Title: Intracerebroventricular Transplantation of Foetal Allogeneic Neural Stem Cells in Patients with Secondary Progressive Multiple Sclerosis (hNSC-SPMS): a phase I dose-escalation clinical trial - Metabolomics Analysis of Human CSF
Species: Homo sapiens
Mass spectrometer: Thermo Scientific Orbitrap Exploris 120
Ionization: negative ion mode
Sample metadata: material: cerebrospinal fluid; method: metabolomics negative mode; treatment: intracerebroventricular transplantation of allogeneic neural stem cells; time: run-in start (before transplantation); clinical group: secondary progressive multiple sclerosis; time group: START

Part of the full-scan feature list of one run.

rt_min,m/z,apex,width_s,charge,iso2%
3.24,587.3393,8.3e5,2,1,41
3.24,729.0689,7.8e5,2,1,-
3.24,377.0038,7.5e5,2,1,25
3.24,677.5494,5.1e5,3,1,36
3.24,509.0645,4.6e5,1,1,23
3.24,789.0353,4.3e5,2,1,39
3.24,657.1384,3.8e5,3,1,19
3.24,443.2421,3.5e5,3,1,41
3.24,731.1207,2.5e5,2,1,48
3.24,670.1209,2.2e5,2,-,-
3.24,821.1169,2.2e5,1,-,-
3.24,567.0883,2.1e5,2,-,-
3.24,822.1163,2.1e5,1,-,-
3.24,705.0978,1.9e5,1,-,-
3.24,653.4591,1.9e5,4,1,43
3.24,732.1351,1.8e5,2,-,-
3.24,725.1255,1.8e5,1,-,-
3.24,429.2136,1.7e5,2,-,-
3.24,717.1055,1.5e5,2,1,-
3.24,746.1371,1.3e5,2,-,-
3.24,603.0859,1.3e5,2,-,-
3.24,701.1643,1.2e5,2,-,-
3.24,599.0605,1.1e5,1,-,-
3.24,597.0812,9.4e4,2,-,-
3.24,614.3582,9.0e4,6,-,-
3.24,535.0983,8.8e4,2,-,-
3.24,121.0156,8.1e4,9,-,-
3.25,437.0248,7.6e4,2,-,-
3.25,198.9316,6.8e4,4,-,-
3.26,256.8463,1.5e5,2,-,-
3.26,216.8538,4.5e5,6,-,-
3.26,174.8872,1.7e5,9,-,-
3.26,669.2983,1.2e5,8,-,-
3.26,366.2497,9.2e4,1,-,-
3.26,343.1710,8.5e4,1,-,-
3.26,158.9119,8.0e4,5,-,-
3.26,508.1223,6.4e4,2,-,-
3.27,743.1932,1.9e5,2,1,42
3.27,201.9061,1.6e5,2,-,-
3.27,523.1344,1.1e5,2,-,-
3.27,217.8540,1.0e5,2,-,-
3.27,392.3094,9.4e4,2,-,-
3.27,279.1635,8.5e4,1,-,-
3.27,873.1432,8.0e4,1,-,-
3.27,311.9814,7.3e4,1,-,-
3.27,681.2210,7.2e4,2,-,-
3.27,367.2434,9.6e4,2,-,-
3.27,138.8602,7.7e4,4,-,-
3.27,857.0934,7.6e5,2,1,95
3.27,750.1638,5.0e5,4,1,-
3.27,823.1152,1.5e5,2,1,-
3.27,884.1123,1.1e5,2,-,-
3.28,80.9168,5.2e5,8,-,-
3.28,92.0246,3.1e5,2,-,-
3.28,801.1081,3.1e5,4,1,-
3.29,957.1521,3.4e5,4,-,-
3.29,803.1062,9.1e5,4,1,43
3.29,123.9021,4.6e5,24,-,-
3.29,115.0037,1.6e5,3,-,-
3.29,597.0823,1.2e5,2,-,-
3.30,74.9908,1.3e6,2,-,-
3.30,275.0544,1.2e6,2,-,-
3.30,511.3587,8.6e5,2,-,-
3.30,795.1472,7.8e5,2,1,77
3.30,93.0013,7.6e5,1,-,-
3.30,150.0092,6.8e5,2,-,-
3.30,669.1750,6.4e5,1,1,28
3.30,447.0643,5.8e5,4,1,-
3.30,579.0703,4.2e5,2,-,-
3.30,671.1184,3.6e5,2,-,-
3.30,419.1513,3.6e5,3,-,-
3.30,473.3853,3.4e5,1,-,-
3.30,467.2868,3.1e5,5,-,-
3.30,639.1281,2.8e5,4,-,-
3.30,533.3524,2.8e5,3,-,-
3.30,365.1640,2.7e5,2,-,-
3.30,641.1073,2.7e5,2,-,-
3.30,652.1598,2.7e5,2,-,-
3.30,317.0549,2.6e5,1,-,-
3.30,593.3731,2.3e5,2,-,-
3.30,301.0412,2.3e5,2,-,-
3.30,421.1484,2.1e5,3,-,-
3.30,227.0588,1.5e5,1,-,-
3.30,143.9914,1.4e5,2,-,-
3.30,737.1414,1.2e5,2,-,-
3.30,641.1253,1.1e5,4,-,-
3.30,387.0973,9.6e5,2,1,-
3.30,299.0988,7.0e5,2,-,-
3.30,136.8917,6.6e5,6,-,-
3.30,956.1513,5.5e5,3,-,-
3.30,958.1509,4.1e5,3,1,-
3.30,92.9280,3.2e5,4,-,-
3.30,316.0570,2.8e5,1,-,-
3.30,173.0252,2.4e5,1,-,-
3.30,74.9901,2.3e5,1,-,-
3.30,127.0013,2.1e5,1,-,-
3.30,226.0616,1.9e5,2,-,-
3.30,585.5286,1.9e5,2,-,-
3.30,160.9376,1.3e5,2,-,-
3.31,118.9269,1.4e6,19,-,-
3.31,78.9189,5.2e5,16,-,-
3.31,277.0514,4.5e5,2,-,-
3.31,119.9470,3.7e5,3,-,-
3.31,116.9725,2.5e5,3,-,-
3.31,135.9710,2.3e5,4,-,-
3.31,359.0839,2.2e5,2,-,-
3.31,243.0533,2.0e5,2,-,-
3.31,146.9660,1.9e5,2,-,-
3.31,127.8973,1.6e5,2,-,-
3.31,669.1206,7.8e5,3,1,-
3.31,134.8661,4.7e5,6,-,-
3.31,634.0758,4.6e5,3,-,-
3.31,136.8632,4.0e5,4,-,-
3.31,735.1442,2.0e5,3,-,-
3.31,667.1419,1.8e5,3,-,-
3.31,659.1550,1.5e5,3,-,-
3.31,580.0707,1.1e5,4,-,-
3.32,80.9168,5.4e5,10,-,-
3.32,685.1157,4.0e5,2,1,48
3.32,527.0880,2.2e5,1,-,-
3.32,94.9251,1.9e5,4,-,-
3.32,169.8338,1.6e5,6,-,-
3.32,374.0440,7.2e5,2,-,-
3.32,167.8367,2.4e5,4,-,-
3.32,228.9661,1.3e5,1,-,-
3.32,578.1404,1.2e5,1,-,-
3.32,521.1012,1.2e5,2,-,-
3.32,449.0780,1.0e6,2,1,-
3.32,581.1402,7.2e5,2,1,-
3.32,301.0058,5.8e5,2,-,-
3.32,375.0420,5.1e5,2,-,-
3.32,519.1034,4.4e5,2,-,-
3.32,523.0623,4.3e5,1,1,-
3.32,463.0957,3.4e5,2,1,-
3.32,433.0664,3.1e5,2,-,-
3.32,539.1283,2.5e5,2,-,-
3.32,302.0053,1.4e5,2,-,-
3.33,491.0906,3.5e5,1,-,-
3.33,659.0979,2.2e5,2,-,-
3.33,879.0854,9.9e4,1,-,-
3.33,68.9958,3.3e5,3,-,-
3.33,658.0975,2.7e5,4,-,-
3.33,376.2971,1.8e5,2,-,-
3.33,256.2364,1.2e5,2,-,-
3.33,423.0742,1.1e5,2,-,-
3.34,595.1019,9.0e5,2,1,30
3.34,367.2618,3.9e5,2,1,-
3.34,221.1215,3.2e5,2,-,-
3.34,635.0737,2.3e5,4,1,-
3.34,367.2433,1.1e5,1,-,-
3.34,269.2487,4.8e5,4,-,-
3.34,824.1452,4.6e5,2,1,59
3.34,366.2683,2.7e5,3,-,-
3.34,512.3616,2.6e5,2,-,-
3.34,391.3144,1.6e5,3,-,-
3.34,93.0206,1.6e5,4,-,-
3.34,655.4567,9.2e4,4,-,-
3.34,163.0399,7.4e4,1,-,-
3.35,677.5497,4.4e5,1,1,53
3.35,627.5570,2.9e5,2,1,-
3.35,588.3416,2.4e5,2,-,-
3.35,340.2031,1.2e5,3,-,-
3.35,507.3694,7.1e4,3,-,-
3.35,198.9316,7.0e4,5,-,-
3.35,351.2030,6.4e4,1,-,-
3.35,473.3852,3.2e5,3,-,-
3.35,405.3122,2.9e5,3,-,-
3.35,701.5943,2.8e5,4,-,-
3.35,477.2890,2.4e5,3,-,-
3.35,365.1641,1.8e5,4,-,-
3.35,618.4847,1.3e5,3,-,-
3.35,281.2486,1.2e5,3,-,-
3.35,594.3755,1.1e5,1,-,-
3.35,128.0353,8.5e4,2,-,-
3.35,755.5266,7.6e4,4,-,-
3.35,227.2016,6.4e4,3,-,-
3.36,400.3070,1.2e6,3,1,-
3.36,617.4822,2.0e5,3,-,-
3.36,535.4030,1.1e5,2,-,-
3.36,149.0608,1.0e5,3,-,-
3.36,611.5257,9.4e4,3,-,-
3.36,163.0401,8.0e4,2,-,-
3.36,599.5258,7.0e4,2,-,-
3.36,455.2314,2.1e5,2,-,-
3.36,420.2963,9.8e4,2,-,-
3.36,283.2643,1.3e6,2,1,-
3.36,613.5415,4.2e5,3,1,-
3.36,683.5829,2.6e5,2,1,-
3.36,474.3883,1.3e5,2,-,-
3.36,534.3541,1.3e5,3,-,-
3.36,873.6501,1.2e5,2,1,-
3.36,639.5575,8.5e4,1,-,-
3.36,729.5527,7.2e4,2,-,-
3.37,641.5730,2.1e5,3,1,-
3.37,702.5972,1.3e5,4,-,-
3.37,114.9344,1.2e6,1,-,-
3.37,583.1011,1.6e5,4,-,-
3.37,611.3838,1.1e5,4,1,-
3.37,561.3648,1.1e5,2,-,-
3.37,277.1844,8.6e4,4,-,-
3.37,611.3293,8.1e4,3,-,-
3.38,815.1788,3.4e5,5,1,61
3.38,822.1663,3.4e5,1,1,69
3.38,136.8632,2.1e5,2,-,-
3.38,795.1472,1.4e6,1,1,80
3.38,821.1166,7.7e5,2,1,55
3.38,587.3393,7.0e5,1,-,-
3.38,857.0929,6.0e5,1,1,78
3.38,443.2420,4.2e5,2,1,48
3.38,589.3356,2.7e5,1,-,-
3.38,884.1120,2.5e5,1,1,51
3.38,371.0657,2.4e5,2,1,-
3.38,569.3286,1.8e5,1,1,-
3.38,653.4591,1.5e5,2,1,-
3.38,172.9579,1.4e5,1,-,-
3.38,731.0666,1.2e5,1,1,-
3.38,465.3070,9.9e4,2,-,-
3.38,389.0763,8.1e4,1,-,-
3.38,96.0203,7.3e4,5,-,-
3.38,266.1513,7.1e4,9,-,-
3.39,123.9021,4.8e5,3,-,-
3.39,669.1207,1.9e5,2,-,-
3.39,818.1782,1.6e5,3,-,-
3.39,241.0390,1.1e5,2,-,-
3.39,669.2985,7.5e4,8,-,-
3.39,735.1441,7.4e4,2,-,-
3.39,803.1602,7.3e4,7,-,-
3.39,633.0759,6.5e4,2,-,-
3.40,731.1760,1.9e5,3,1,25
3.40,611.1331,1.9e5,4,1,28
3.41,746.1683,5.9e5,4,1,45
3.41,951.1250,2.9e5,4,-,-
3.41,750.1641,7.6e4,3,-,-
3.41,729.1779,3.3e5,4,-,-
3.41,953.1238,2.4e5,5,1,32
3.41,365.2464,3.3e5,19,-,-
3.41,93.0206,1.4e5,3,-,-
3.41,375.2753,9.3e4,5,-,-
3.42,126.9647,7.0e5,14,-,-
3.42,176.8842,8.3e4,9,-,-
3.42,269.2486,4.3e5,2,1,-
3.42,952.1252,2.5e5,5,-,-
3.42,730.1789,2.3e5,4,-,-
3.42,309.1742,7.9e4,3,-,-
3.42,160.9115,7.6e4,11,-,-
3.43,826.1435,6.7e4,3,1,-
3.43,653.0891,1.1e5,4,-,-
3.43,160.9374,9.9e4,2,-,-
3.43,655.0699,9.3e4,3,1,-
3.43,804.1609,6.4e4,3,1,-
3.44,861.0739,3.4e5,3,1,67
3.44,871.1107,1.4e5,3,-,-
3.44,825.1423,1.3e5,3,-,-
3.44,872.1092,1.3e5,3,1,62
3.44,737.1230,1.1e5,4,1,90
3.45,611.0967,1.3e5,2,1,-
3.45,366.2498,9.4e4,8,-,-
3.45,835.1318,9.3e4,3,1,-
3.45,655.0870,6.4e4,4,-,-
3.45,929.1328,9.3e5,7,1,92
3.45,893.1561,1.4e6,4,1,69
3.45,803.1061,6.5e5,4,1,63
3.45,579.1248,4.8e5,2,1,26
3.45,821.1163,2.2e5,2,1,71
3.46,519.1035,7.4e5,2,1,20
3.46,857.0928,3.1e5,2,1,73
3.46,555.0803,2.3e5,2,1,53
3.46,475.1318,2.0e5,1,1,-
3.46,447.0640,1.9e5,2,1,23
3.46,511.1085,9.9e4,1,-,-
3.46,565.1093,6.9e4,1,-,-
3.46,403.0921,1.4e5,2,-,-
3.46,535.1531,9.9e4,1,-,-
3.46,732.0667,7.3e4,2,-,-
3.46,160.9371,7.2e4,1,-,-
3.47,705.0973,7.9e4,2,-,-
3.47,821.1904,7.1e4,2,-,-
3.47,795.1468,9.9e5,2,1,63
3.47,822.1662,2.2e5,2,1,61
3.47,877.1060,9.0e4,2,1,48
3.47,819.1923,7.3e4,2,-,-
3.48,667.1415,1.9e5,6,1,-
3.48,201.9061,1.3e5,16,-,-
3.48,366.2211,1.0e5,2,-,-
3.48,372.0652,7.9e4,3,-,-
3.48,126.9359,6.9e4,11,-,-
3.48,171.8318,6.8e4,5,-,-
3.48,393.2959,6.5e4,13,-,-
3.50,497.0928,1.1e6,18,1,52
3.50,341.1740,7.2e5,11,1,-
3.50,371.0659,2.7e5,3,-,-
3.50,793.1680,1.5e5,7,1,68
3.50,536.3809,1.3e5,4,-,-
3.50,596.1022,1.2e5,4,-,-
3.50,501.0864,1.1e5,13,1,-
3.50,671.1186,1.1e5,2,-,-
3.50,647.1098,9.0e4,8,1,-
3.50,295.2643,9.0e4,2,-,-
3.50,669.1390,8.0e4,8,-,-
3.50,481.0979,7.2e4,2,-,-
3.50,299.0264,3.4e5,4,-,-
3.50,958.1503,1.8e5,3,1,-
3.50,423.0741,1.5e5,17,-,-
3.50,745.1177,1.1e5,1,1,55
3.50,366.2221,1.1e5,6,-,-
3.50,781.0941,1.1e5,2,1,105
3.50,118.9695,1.0e5,12,-,-
3.50,535.4132,9.7e4,2,-,-
3.50,300.0258,7.1e4,4,-,-
3.51,146.9660,6.6e4,9,-,-
3.52,126.9050,5.0e5,13,-,-
3.52,167.0377,3.7e5,4,-,-
3.52,956.1512,2.4e5,7,1,-
3.53,373.0452,3.0e5,2,1,17
3.53,367.2434,1.1e5,17,-,-
3.53,824.1453,4.1e5,2,1,52
3.53,161.9136,1.8e5,11,-,-
3.53,119.9470,1.6e5,12,-,-
3.53,153.8686,7.3e4,15,-,-
3.53,225.0077,7.1e4,4,-,-
3.54,761.1497,3.5e5,2,1,51
3.54,879.0852,1.5e5,2,1,72
3.54,283.0315,1.7e5,2,-,-
3.54,970.2235,1.4e5,5,-,-
3.55,803.1599,2.7e5,4,1,48
3.55,171.8319,6.4e4,3,-,-
3.56,795.1469,3.1e5,3,1,80
3.56,74.9907,1.0e5,5,-,-
3.56,759.1702,9.1e4,3,1,41
3.57,136.8632,3.4e5,11,-,-
3.57,669.1208,2.3e5,4,1,42
3.57,968.2239,2.0e5,7,1,-
3.57,579.0702,9.9e4,4,1,-
3.57,731.0666,9.1e4,2,1,-
3.57,171.8319,7.3e4,1,-,-
3.57,952.2342,6.4e4,9,-,-
3.57,884.1117,1.2e5,2,1,55
3.57,806.1052,1.1e5,2,-,-
3.57,971.2230,8.1e4,7,1,-
3.58,857.0927,6.1e5,2,-,-
3.58,859.0908,5.7e5,2,1,38
3.58,858.0933,5.4e5,2,-,-
3.58,821.1166,2.8e5,2,1,66
3.58,946.2013,4.1e5,6,1,-
3.59,735.1441,3.1e5,2,1,72
3.59,371.0659,2.4e5,2,1,-
3.59,951.2339,8.7e4,6,-,-
3.59,92.9280,2.5e5,15,-,-
3.59,138.8602,7.8e4,16,-,-
3.60,118.9183,6.0e5,2,-,-
3.60,871.1088,1.1e5,3,-,-
3.60,171.8318,8.7e4,3,-,-
3.60,451.3373,8.1e4,2,-,-
3.60,873.1066,7.9e4,5,1,-
3.61,474.3882,1.3e5,5,-,-
3.61,112.0041,7.1e4,5,-,-
3.61,118.9182,7.2e5,1,-,-
3.61,343.8857,7.3e4,6,-,-
3.62,748.1483,1.0e6,2,1,43
3.62,685.1517,5.9e5,2,-,-
3.62,78.9189,4.8e5,7,-,-
3.62,686.1521,4.3e5,2,1,26
3.62,127.8973,3.3e5,13,-,-
3.62,449.3404,2.4e5,4,-,-
3.62,217.8539,2.1e5,6,-,-
3.62,256.8463,2.1e5,16,-,-
3.62,169.8337,1.7e5,11,-,-
3.62,295.2643,1.6e5,3,-,-
3.62,523.0621,9.4e4,4,-,-
3.62,803.0868,4.4e5,2,1,50
3.62,505.0511,3.2e5,2,1,25
3.62,667.1412,3.1e5,2,1,36
3.63,136.8632,4.2e5,4,-,-
3.63,171.8318,8.5e4,2,-,-
3.63,216.8538,8.0e5,16,-,-
3.63,806.1348,4.7e5,4,1,48
3.63,134.8661,4.7e5,17,-,-
3.63,167.8367,2.1e5,12,-,-
3.63,862.0753,1.1e5,3,-,-
3.63,118.9183,7.4e5,3,-,-
3.63,160.8680,1.5e5,7,-,-
3.63,861.0738,1.2e5,1,-,-
3.64,134.8649,8.2e5,15,-,-
3.64,125.9003,7.4e5,14,-,-
3.64,214.8593,1.1e5,5,-,-
3.64,162.8662,7.7e4,6,-,-
3.64,125.8991,5.2e5,13,-,-
3.64,115.0037,3.6e5,5,-,-
3.64,158.8709,3.0e5,9,-,-
3.64,371.1381,1.1e5,2,-,-
3.64,130.9312,7.1e4,2,-,-
3.65,804.1070,2.5e5,2,-,-
3.65,92.0216,1.8e5,1,-,-
3.65,872.1106,1.3e5,1,-,-
3.65,836.1337,1.2e5,1,-,-
3.65,306.2011,1.1e5,5,-,-
3.65,100.9336,7.5e4,2,-,-
3.65,732.1182,3.7e5,3,1,-
3.65,806.1057,1.7e5,2,-,-
3.65,240.0810,1.7e5,1,-,-
